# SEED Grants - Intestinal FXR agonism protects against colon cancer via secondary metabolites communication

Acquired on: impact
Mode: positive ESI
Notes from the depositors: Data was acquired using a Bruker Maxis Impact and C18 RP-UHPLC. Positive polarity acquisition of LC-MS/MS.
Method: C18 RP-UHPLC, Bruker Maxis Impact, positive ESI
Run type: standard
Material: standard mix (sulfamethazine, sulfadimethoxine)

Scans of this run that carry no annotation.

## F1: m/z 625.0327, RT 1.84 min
- MID, 5-20%: 558.019; 540.008; 477.990
- HIGH, 20-50%: 623.033
- TOP, >50%: 622.029

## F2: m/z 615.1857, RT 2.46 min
- LOW, <5%: 339.034; 302.080
- MID, 5-20%: 339.109
- HIGH, 20-50%: 338.107; 301.074
- TOP, >50%: 337.103

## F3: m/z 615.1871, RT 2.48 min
- LOW, <5%: 302.075
- MID, 5-20%: 301.076
- HIGH, 20-50%: 338.107
- TOP, >50%: 337.105

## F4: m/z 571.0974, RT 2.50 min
- LOW, <5%: 294.017
- MID, 5-20%: 302.076; 293.013
- TOP, >50%: 301.073

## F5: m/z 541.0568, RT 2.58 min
- LOW, <5%: 157.014
- MID, 5-20%: 272.034; 108.044
- TOP, >50%: 271.031; 156.011

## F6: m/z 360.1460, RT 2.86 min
- LOW, <5%: 350.941; 303.148; 215.031; 213.114; 164.078
- MID, 5-20%: 331.211; 285.131; 284.125; 282.078; 256.096; 239.103; 212.102; 210.088; 210.051; 198.914; 140.984; 105.035
- TOP, >50%: 238.086

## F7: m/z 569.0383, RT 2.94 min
- MID, 5-20%: 287.019; 286.025; 157.014; 108.045
- TOP, >50%: 285.022; 156.012

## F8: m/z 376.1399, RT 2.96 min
- LOW, <5%: 229.113
- MID, 5-20%: 332.152; 300.129; 228.102; 227.096; 199.096
- HIGH, 20-50%: 254.083; 214.087
- TOP, >50%: 226.086; 198.092

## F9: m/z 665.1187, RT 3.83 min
- MID, 5-20%: 645.117; 623.288; 556.062; 386.054; 385.048; 373.064; 367.028; 357.041; 356.139; 356.042; 349.038; 334.054; 312.085; 311.077; 234.033; 156.064
- HIGH, 20-50%: 333.058
- TOP, >50%: 355.046

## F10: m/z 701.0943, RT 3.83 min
- LOW, <5%: 357.045
- MID, 5-20%: 681.073; 385.052; 356.047; 334.064
- TOP, >50%: 355.044; 333.064

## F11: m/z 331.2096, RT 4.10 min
- MID, 5-20%: 329.190; 316.850; 287.912; 238.977; 231.050; 185.016; 179.920; 179.071; 175.094; 157.053; 150.059; 148.958; 128.113; 95.049
- HIGH, 20-50%: 331.211; 313.206; 105.035
- TOP, >50%: 149.058

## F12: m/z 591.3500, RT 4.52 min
- MID, 5-20%: 233.132
- HIGH, 20-50%: 279.194
- TOP, >50%: 278.190

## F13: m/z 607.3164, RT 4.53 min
- LOW, <5%: 234.141
- HIGH, 20-50%: 279.194; 233.132
- TOP, >50%: 278.191

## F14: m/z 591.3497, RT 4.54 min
- MID, 5-20%: 279.193
- HIGH, 20-50%: 233.132
- TOP, >50%: 278.190

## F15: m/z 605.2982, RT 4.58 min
- MID, 5-20%: 503.025; 469.015; 450.193; 436.918; 433.118; 353.177; 308.969; 279.190; 267.129; 233.131; 219.979; 212.933; 191.087; 179.083; 173.127; 131.005; 91.052
- TOP, >50%: 278.190

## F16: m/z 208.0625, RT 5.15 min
- LOW, <5%: 197.090; 135.094
- MID, 5-20%: 197.122; 185.118; 155.073; 149.087; 143.952; 120.080
- TOP, >50%: 184.111

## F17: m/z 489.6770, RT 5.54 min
- LOW, <5%: 378.085; 370.095
- MID, 5-20%: 489.677; 388.106; 343.118; 334.103; 329.103; 316.085; 305.080; 286.107; 269.100
- HIGH, 20-50%: 319.096; 314.085; 268.096
- TOP, >50%: 342.116; 333.111; 328.101

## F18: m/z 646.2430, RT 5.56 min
- LOW, <5%: 328.101; 314.138; 286.107; 269.100
- MID, 5-20%: 489.677; 342.117; 337.123; 333.112
- HIGH, 20-50%: 268.096
- TOP, >50%: 336.120

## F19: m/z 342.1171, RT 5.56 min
- LOW, <5%: 240.070
- MID, 5-20%: 333.111; 328.100; 319.097; 316.085; 314.086; 305.080; 298.073; 294.100; 280.065; 276.090; 269.100; 258.080; 212.107; 184.113
- HIGH, 20-50%: 334.096; 286.107
- TOP, >50%: 268.096

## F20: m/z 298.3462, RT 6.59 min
- LOW, <5%: 260.158; 240.118; 226.955; 191.104
- MID, 5-20%: 286.810; 268.095; 247.090; 237.030; 219.083; 204.912; 192.993; 184.865; 175.066; 163.030; 158.191; 145.095
- HIGH, 20-50%: 186.220
- TOP, >50%: 298.344

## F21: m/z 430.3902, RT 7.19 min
- LOW, <5%: 419.251; 329.856; 328.957; 324.323; 314.926; 272.992; 225.143; 160.121; 149.026; 131.075
- MID, 5-20%: 430.390; 325.327; 325.077; 230.977; 97.108
- HIGH, 20-50%: 312.293
- TOP, >50%: 311.294

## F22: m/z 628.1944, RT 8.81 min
- MID, 5-20%: 429.094; 373.080; 341.019; 303.018; 300.062; 286.014; 281.050; 266.997; 167.055
- HIGH, 20-50%: 371.102; 359.031; 357.068; 356.069; 285.011; 225.043
- TOP, >50%: 355.070; 299.062; 223.063

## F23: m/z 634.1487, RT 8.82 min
- MID, 5-20%: 464.361; 448.196; 358.065; 343.990; 321.155; 297.082; 287.004; 269.049; 261.822; 228.042; 227.038; 225.058; 217.211; 186.071; 167.066
- HIGH, 20-50%: 357.061; 223.064
- TOP, >50%: 634.152

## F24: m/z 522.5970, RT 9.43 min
- LOW, <5%: 520.558; 509.411; 477.300; 464.316; 423.459; 355.289; 326.123; 305.140; 299.345; 298.353; 279.966; 270.312; 249.981; 240.275; 233.970; 125.056; 113.063
- TOP, >50%: 522.598

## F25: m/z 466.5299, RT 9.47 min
- LOW, <5%: 309.154; 277.908; 241.092; 208.881
- MID, 5-20%: 464.478; 368.718; 336.323; 333.768; 289.829; 270.318; 265.915; 242.289; 224.991; 194.932; 193.112; 171.076; 109.104
- TOP, >50%: 466.533

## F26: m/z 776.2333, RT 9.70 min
- MID, 5-20%: 357.066; 303.022; 297.083; 266.996; 225.049
- HIGH, 20-50%: 429.091; 373.085; 371.098; 360.030; 356.070; 341.024; 300.060; 285.010; 223.063; 167.053
- TOP, >50%: 359.027; 355.068; 299.061

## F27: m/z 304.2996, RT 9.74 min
- MID, 5-20%: 284.233; 262.881; 261.159; 256.887; 253.007; 237.911; 235.891; 212.234; 210.992; 209.939; 208.876; 190.864; 162.098; 105.068; 99.934; 89.952; 80.048
- TOP, >50%: 304.300

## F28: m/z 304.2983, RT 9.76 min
- MID, 5-20%: 292.203; 262.159; 248.092; 238.917; 218.894; 217.091; 213.055; 210.965; 207.011; 206.859; 193.872; 176.075; 175.100; 170.997; 161.068; 156.953; 150.956
- TOP, >50%: 304.299

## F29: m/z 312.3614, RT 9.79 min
- LOW, <5%: 310.362; 296.331; 269.101; 268.096; 265.871; 253.966; 253.893; 242.159; 237.226; 210.112; 202.007; 185.077; 184.092; 173.900; 149.084; 149.055
- MID, 5-20%: 228.232
- TOP, >50%: 312.363

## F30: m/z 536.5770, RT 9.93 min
- LOW, <5%: 533.376; 481.259; 407.327; 355.152; 303.025; 299.304; 296.339; 284.292; 283.089; 249.073; 239.234; 150.980; 123.121
- MID, 5-20%: 534.549; 371.159; 282.276; 270.311
- TOP, >50%: 536.576

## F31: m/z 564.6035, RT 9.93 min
- LOW, <5%: 562.578; 456.088; 409.304; 370.986; 365.876; 319.185; 310.339; 282.105; 209.118; 165.060; 141.019
- MID, 5-20%: 561.396; 310.307; 298.345; 291.191; 282.277; 267.268
- TOP, >50%: 564.605

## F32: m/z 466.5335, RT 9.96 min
- LOW, <5%: 464.362; 464.315; 440.830; 420.181; 373.872; 351.151; 305.121; 245.076; 221.036; 221.015; 211.162; 203.179; 184.893; 176.021; 114.089; 111.080
- MID, 5-20%: 382.407
- TOP, >50%: 466.533

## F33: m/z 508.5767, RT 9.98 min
- LOW, <5%: 433.084; 390.207; 373.138; 371.087; 256.299; 256.267; 239.241; 237.962; 163.151; 150.013; 147.134; 140.071; 139.106; 138.093; 136.092; 105.032
- MID, 5-20%: 506.315
- TOP, >50%: 508.581

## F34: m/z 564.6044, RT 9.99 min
- LOW, <5%: 562.635; 562.471; 562.409; 562.360; 561.380; 400.256; 278.131; 268.319; 267.872; 215.966; 105.033
- MID, 5-20%: 507.330; 491.269; 312.329; 310.303; 282.282; 267.283
- TOP, >50%: 564.605

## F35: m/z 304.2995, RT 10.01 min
- LOW, <5%: 238.923; 238.137; 232.018; 228.929; 226.139; 211.974; 205.920; 193.896; 181.049; 170.867
- MID, 5-20%: 298.813; 266.132; 81.048; 80.049
- TOP, >50%: 304.300

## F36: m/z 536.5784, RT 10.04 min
- LOW, <5%: 534.596; 384.210; 371.158; 332.054; 268.275; 267.266; 236.035; 207.012; 136.081; 125.967
- MID, 5-20%: 534.331; 533.329; 372.176; 312.324; 298.342; 284.292; 282.279
- TOP, >50%: 536.581

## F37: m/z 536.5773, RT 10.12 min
- LOW, <5%: 486.354; 481.050; 407.435; 283.016; 267.024
- MID, 5-20%: 534.384; 534.333; 533.331; 372.169; 371.160; 298.342; 282.277; 268.277; 266.262; 203.130; 180.917; 155.072
- TOP, >50%: 536.582

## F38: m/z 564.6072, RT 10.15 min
- LOW, <5%: 451.140; 408.309; 323.041; 313.146; 272.919; 228.065; 222.129; 147.080
- MID, 5-20%: 562.398; 561.385; 561.348; 491.089; 310.307; 298.344; 282.277; 267.270; 225.995
- TOP, >50%: 564.606

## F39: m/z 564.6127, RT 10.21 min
- MID, 5-20%: 562.398; 562.360; 561.387; 436.771; 393.161; 369.923; 337.098; 329.197; 318.954; 310.316; 298.347; 290.292; 282.275; 267.269; 267.064; 184.880; 100.114
- TOP, >50%: 564.605

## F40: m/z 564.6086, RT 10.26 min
- LOW, <5%: 387.210; 371.175; 310.305; 265.141; 243.954; 155.141; 103.081
- MID, 5-20%: 507.331; 369.068; 309.330; 274.134; 267.266; 229.044; 224.913; 184.983; 184.886; 105.035
- TOP, >50%: 564.607

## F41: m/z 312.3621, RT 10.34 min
- LOW, <5%: 295.111; 275.146; 240.057; 228.232; 225.062; 217.818; 215.017; 209.115; 186.082; 174.944; 158.075; 141.095; 129.963; 127.003; 121.102
- MID, 5-20%: 149.971
- TOP, >50%: 312.363

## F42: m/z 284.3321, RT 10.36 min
- MID, 5-20%: 241.282; 240.236; 226.084; 215.144; 214.138; 207.902; 200.139; 198.105; 190.870; 170.973; 167.017; 156.887; 145.967; 138.868; 136.112; 135.903; 72.938
- TOP, >50%: 284.331

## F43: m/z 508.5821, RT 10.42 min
- LOW, <5%: 345.183; 272.045; 266.051; 189.008
- MID, 5-20%: 506.559; 505.323; 447.188; 342.140; 283.179; 282.275; 236.959; 233.178; 219.054; 203.033; 155.065; 134.994; 132.988
- TOP, >50%: 508.582

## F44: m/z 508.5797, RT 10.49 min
- MID, 5-20%: 465.011; 448.289; 431.229; 300.323; 263.062; 251.177; 243.070; 239.238; 237.941; 222.118; 217.896; 203.149; 191.055; 170.985; 158.019; 82.973
- HIGH, 20-50%: 506.337
- TOP, >50%: 508.580

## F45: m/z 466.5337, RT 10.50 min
- LOW, <5%: 341.128; 310.142; 303.133; 295.006; 289.101; 271.317; 265.085; 250.136; 213.921; 139.010
- MID, 5-20%: 464.295; 432.231; 339.187; 299.122; 133.977; 114.095; 105.067
- TOP, >50%: 466.534

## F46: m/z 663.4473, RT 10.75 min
- LOW, <5%: 609.389; 384.144
- MID, 5-20%: 663.454; 608.391; 497.273; 440.204; 383.137
- HIGH, 20-50%: 607.392; 552.328; 496.271; 439.200
- TOP, >50%: 551.327; 495.266

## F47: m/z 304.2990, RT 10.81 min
- LOW, <5%: 302.146
- MID, 5-20%: 263.099; 251.907; 243.101; 238.890; 210.884; 201.068; 187.921; 177.123; 95.090
- TOP, >50%: 304.300

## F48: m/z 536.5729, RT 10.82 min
- HIGH, 20-50%: 534.579; 517.177; 423.758; 357.190; 318.261; 270.318; 209.092; 200.103; 198.915; 198.866
- TOP, >50%: 533.352; 368.904; 313.337; 299.318; 282.276; 267.267; 91.053; 82.943

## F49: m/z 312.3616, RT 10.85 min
- MID, 5-20%: 276.172; 268.096; 259.120; 237.158; 177.075; 176.003; 129.065; 123.119; 121.104; 109.091; 105.031
- TOP, >50%: 312.362

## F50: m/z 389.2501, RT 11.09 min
- MID, 5-20%: 387.318; 387.236; 371.158; 361.137; 329.165; 239.908; 237.101; 203.053; 171.996; 158.958
- HIGH, 20-50%: 387.270
- TOP, >50%: 389.248

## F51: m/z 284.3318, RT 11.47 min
- LOW, <5%: 282.224; 256.889; 241.265; 194.871
- MID, 5-20%: 268.176; 240.269; 240.231; 215.150; 210.922; 200.031; 177.024; 165.167; 148.074; 93.067; 84.960
- TOP, >50%: 284.332

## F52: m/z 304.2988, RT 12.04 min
- MID, 5-20%: 261.167; 224.094; 210.880; 208.085; 173.133; 156.892; 148.956; 139.883; 107.051; 80.051
- TOP, >50%: 304.297

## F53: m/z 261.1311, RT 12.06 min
- MID, 5-20%: 259.109; 246.112; 245.088; 244.166; 212.940; 206.088; 203.121; 192.117; 185.957; 179.110; 167.074; 159.080; 150.121; 149.062; 147.083; 144.079; 132.072
- TOP, >50%: 261.130

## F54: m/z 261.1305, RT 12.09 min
- LOW, <5%: 259.185; 220.167; 215.116; 203.096; 175.122; 162.077; 156.887; 133.104; 132.084; 124.075; 121.090; 115.051
- MID, 5-20%: 205.116; 203.126; 161.083; 147.079; 137.065
- TOP, >50%: 261.129

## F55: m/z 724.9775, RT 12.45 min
- LOW, <5%: 639.955
- MID, 5-20%: 724.977; 713.960; 711.956; 702.967; 685.970; 683.948; 681.960; 663.947; 637.948; 602.019; 582.018
- HIGH, 20-50%: 703.958
- TOP, >50%: 701.961

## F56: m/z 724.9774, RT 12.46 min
- LOW, <5%: 663.944
- MID, 5-20%: 724.981; 713.951; 702.966; 685.953; 683.948; 681.952; 644.010; 637.946; 602.027; 582.027
- HIGH, 20-50%: 711.956; 703.962
- TOP, >50%: 701.961
